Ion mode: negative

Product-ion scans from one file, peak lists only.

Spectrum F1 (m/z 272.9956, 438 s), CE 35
{179.858, 3}
{205.001, 100}
{206.005, 6}
{216.087, 1}
{228.017, 6}
{229.130, 2}
{230.033, 22}
{244.085, 2}
{256.961, 2}

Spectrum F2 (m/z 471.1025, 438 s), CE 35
{164.035, 1}
{180.066, 1}
{224.056, 100}
{225.059, 7}
{246.038, 13}
{247.058, 2}
{321.070, 13}
{322.073, 1}
{347.050, 2}
{369.078, 1}
{381.952, 3}
{396.070, 2}

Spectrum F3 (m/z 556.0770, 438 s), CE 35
{162.055, 2}
{242.012, 100}
{243.016, 6}
{366.975, 2}
{377.927, 4}
{380.010, 2}
{380.990, 3}
{396.788, 2}
{414.759, 1}
{436.146, 4}
{457.965, 1}
{476.005, 2}
{512.812, 2}

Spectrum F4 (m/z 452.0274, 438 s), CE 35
{204.980, 4}
{224.056, 100}
{225.059, 8}
{304.013, 1}
{372.069, 1}

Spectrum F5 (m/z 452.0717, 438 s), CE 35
{205.003, 4}
{205.093, 1}
{224.080, 100}
{225.083, 7}
{304.044, 1}
{326.028, 1}
{363.029, 2}
{372.107, 1}
{408.983, 2}

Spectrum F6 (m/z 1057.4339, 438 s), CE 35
{621.263, 1}
{633.263, 3}
{736.325, 13}
{737.328, 4}
{766.336, 100}
{767.339, 20}
{792.352, 6}
{793.357, 1}
{1013.441, 6}
{1014.446, 1}
{1039.421, 2}

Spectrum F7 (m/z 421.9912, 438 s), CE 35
{175.024, 13}
{178.050, 8}
{222.077, 19}
{232.874, 37}
{238.891, 49}
{242.021, 100}
{243.024, 13}
{246.008, 9}
{247.965, 11}
{270.828, 17}
{291.019, 23}
{299.125, 11}
{324.900, 8}
{335.009, 9}
{376.763, 57}
{378.027, 11}
{378.998, 21}
{405.080, 16}

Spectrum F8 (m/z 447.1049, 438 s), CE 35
{221.842, 4}
{245.081, 5}
{302.103, 8}
{303.106, 1}
{336.033, 1}
{346.092, 100}
{347.096, 12}
{350.918, 3}
{356.906, 2}
{359.124, 3}
{372.072, 15}
{373.075, 2}
{385.103, 2}
{403.114, 12}
{404.117, 2}
{429.094, 1}

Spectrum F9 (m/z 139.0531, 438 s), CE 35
{94.046, 5}
{94.925, 19}
{95.023, 2}
{95.059, 100}
{96.054, 2}
{97.049, 3}
{98.033, 5}
{98.045, 7}
{111.019, 10}
{111.055, 90}
{121.052, 11}
{121.077, 6}
{123.044, 9}
{124.028, 80}

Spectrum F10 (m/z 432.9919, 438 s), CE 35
{205.000, 100}
{206.003, 5}
{224.077, 2}
{288.114, 1}
{308.037, 6}
{332.108, 8}
{345.141, 2}
{346.034, 2}
{358.090, 3}
{366.001, 1}
{369.117, 1}
{388.005, 3}
{388.069, 3}
{388.941, 2}
{389.135, 3}
{390.027, 3}
{397.961, 5}
{414.180, 1}

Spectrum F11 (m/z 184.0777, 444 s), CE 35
{71.019, 6}
{102.994, 3}
{112.049, 43}
{113.034, 1}
{113.053, 1}
{122.071, 17}
{123.091, 1}
{124.051, 41}
{125.054, 1}
{139.071, 2}
{139.088, 1}
{140.083, 100}
{141.013, 1}
{141.068, 3}
{141.087, 4}
{141.104, 2}
{165.069, 2}
{166.065, 10}

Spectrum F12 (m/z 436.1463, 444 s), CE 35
{161.045, 18}
{172.991, 15}
{175.024, 11}
{236.009, 14}
{247.838, 14}
{254.856, 17}
{256.851, 100}
{276.795, 5}
{337.076, 5}
{338.056, 9}
{338.833, 11}
{339.064, 11}
{373.179, 10}
{376.124, 8}
{389.996, 11}
{390.769, 6}
{410.871, 10}
{418.010, 6}

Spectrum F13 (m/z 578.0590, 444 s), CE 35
{216.909, 4}
{242.012, 100}
{243.016, 7}
{263.994, 3}
{325.903, 2}
{335.039, 6}
{399.909, 3}
{402.026, 87}
{403.029, 10}
{414.994, 2}
{440.026, 13}
{458.802, 2}
{459.012, 2}
{478.788, 3}
{479.789, 3}
{479.867, 2}
{480.790, 13}
{481.097, 5}

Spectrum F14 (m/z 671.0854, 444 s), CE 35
{242.012, 1}
{313.056, 3}
{335.038, 21}
{336.041, 3}
{357.020, 2}
{492.934, 10}
{495.051, 100}
{495.961, 2}
{496.054, 12}
{511.069, 5}
{533.005, 3}
{533.051, 24}
{534.056, 3}
{572.913, 3}
{651.076, 2}

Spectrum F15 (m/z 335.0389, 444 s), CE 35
{112.016, 12}
{135.006, 95}
{136.009, 4}
{139.001, 3}
{153.017, 24}
{166.996, 3}
{169.011, 3}
{175.037, 4}
{197.006, 74}
{198.010, 3}
{203.032, 20}
{219.027, 3}
{236.867, 4}
{270.828, 3}
{291.048, 100}
{292.052, 9}
{307.952, 31}
{309.968, 10}

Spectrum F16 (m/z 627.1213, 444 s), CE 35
{313.056, 100}
{314.060, 9}
{330.029, 12}
{396.787, 6}
{415.816, 21}
{430.888, 5}
{447.018, 27}
{448.022, 15}
{449.909, 15}
{450.912, 23}
{451.909, 13}
{489.817, 9}
{506.995, 11}
{507.858, 10}
{507.992, 5}
{528.692, 7}
{529.119, 18}
{584.044, 7}

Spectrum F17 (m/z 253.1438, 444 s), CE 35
{167.135, 1}
{209.088, 1}
{209.149, 3}
{211.129, 100}
{212.133, 10}
{217.871, 1}
{235.082, 1}

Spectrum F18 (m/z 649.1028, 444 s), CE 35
{291.048, 3}
{335.038, 100}
{336.041, 9}
{470.952, 5}
{473.058, 2}
{486.699, 1}

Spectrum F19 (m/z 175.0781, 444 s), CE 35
{85.074, 75}
{86.078, 1}
{113.072, 45}
{114.075, 1}
{115.051, 100}
{116.055, 2}
{131.084, 8}
{146.975, 20}
{157.066, 35}

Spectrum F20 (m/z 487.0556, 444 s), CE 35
{172.991, 100}
{173.994, 5}
{175.024, 5}
{182.027, 5}
{273.885, 5}
{304.067, 4}
{308.905, 8}
{310.115, 5}
{310.892, 22}
{311.070, 7}
{313.965, 5}
{365.966, 5}
{366.906, 10}
{366.971, 9}
{368.098, 6}
{389.108, 5}
{389.770, 79}
{406.117, 3}

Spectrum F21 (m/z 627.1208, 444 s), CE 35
{254.856, 1}
{313.056, 100}
{314.059, 9}
{323.038, 2}
{415.816, 4}
{449.909, 3}
{450.911, 5}
{451.909, 3}
{489.817, 2}
{507.013, 2}
{528.691, 2}
{529.119, 2}
{546.817, 1}

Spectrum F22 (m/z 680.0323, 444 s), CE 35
{327.967, 10}
{365.967, 10}
{366.975, 16}
{383.978, 2}
{403.968, 3}
{425.988, 1}
{427.882, 1}
{438.996, 2}
{452.004, 1}
{460.009, 3}
{498.010, 2}
{503.999, 42}
{505.003, 7}
{541.999, 100}
{543.002, 15}
{559.732, 2}
{582.023, 5}
{636.041, 5}

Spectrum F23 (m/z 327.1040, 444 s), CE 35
{113.035, 7}
{131.048, 2}
{175.042, 7}
{190.947, 2}
{193.054, 100}
{194.058, 5}
{225.146, 1}
{226.150, 2}
{230.033, 3}
{259.039, 2}
{281.998, 2}
{282.880, 3}
{282.982, 1}
{285.018, 1}
{300.993, 2}

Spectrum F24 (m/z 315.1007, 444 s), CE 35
{85.036, 1}
{95.021, 16}
{99.017, 5}
{103.012, 3}
{111.054, 1}
{113.034, 100}
{114.037, 4}
{117.029, 2}
{129.030, 3}
{139.052, 11}
{157.028, 2}
{175.040, 24}
{176.043, 1}
{245.089, 2}
{271.875, 2}
{279.889, 2}
{288.993, 5}
{297.089, 1}

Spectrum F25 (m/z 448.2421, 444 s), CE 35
{175.043, 68}
{209.090, 6}
{221.865, 5}
{238.916, 5}
{271.017, 4}
{271.075, 4}
{272.068, 9}
{272.193, 100}
{273.197, 16}
{329.050, 9}
{329.118, 7}
{381.090, 7}
{401.200, 8}
{403.087, 4}
{404.965, 5}
{405.146, 5}
{430.229, 34}
{431.233, 8}

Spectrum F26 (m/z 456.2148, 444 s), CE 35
{280.052, 6}
{283.166, 4}
{291.974, 1}
{315.123, 1}
{381.174, 5}
{412.046, 3}
{438.201, 100}
{439.204, 16}

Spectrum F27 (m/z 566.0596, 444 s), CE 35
{230.013, 100}
{231.015, 5}
{251.995, 6}
{313.056, 5}
{335.039, 7}
{365.968, 35}
{386.888, 9}
{387.909, 50}
{389.085, 11}
{389.896, 6}
{390.026, 67}
{391.029, 8}
{414.995, 6}
{428.026, 9}
{468.939, 5}
{475.807, 17}
{521.759, 17}
{522.766, 6}

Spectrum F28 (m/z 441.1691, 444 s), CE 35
{194.065, 6}
{209.090, 100}
{210.094, 5}
{350.924, 3}
{373.023, 1}

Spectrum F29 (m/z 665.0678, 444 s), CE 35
{351.003, 5}
{425.002, 1}
{467.014, 2}
{485.023, 2}
{485.917, 1}
{489.034, 100}
{489.861, 1}
{490.037, 14}
{527.034, 7}
{527.680, 1}
{546.052, 2}

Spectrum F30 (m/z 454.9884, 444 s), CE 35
{236.999, 2}
{278.957, 3}
{291.048, 1}
{294.974, 2}
{316.909, 2}
{316.956, 5}
{335.038, 100}
{336.041, 11}
{357.020, 3}
{374.983, 2}
{408.024, 2}
{410.997, 3}
{411.906, 1}
{434.981, 4}
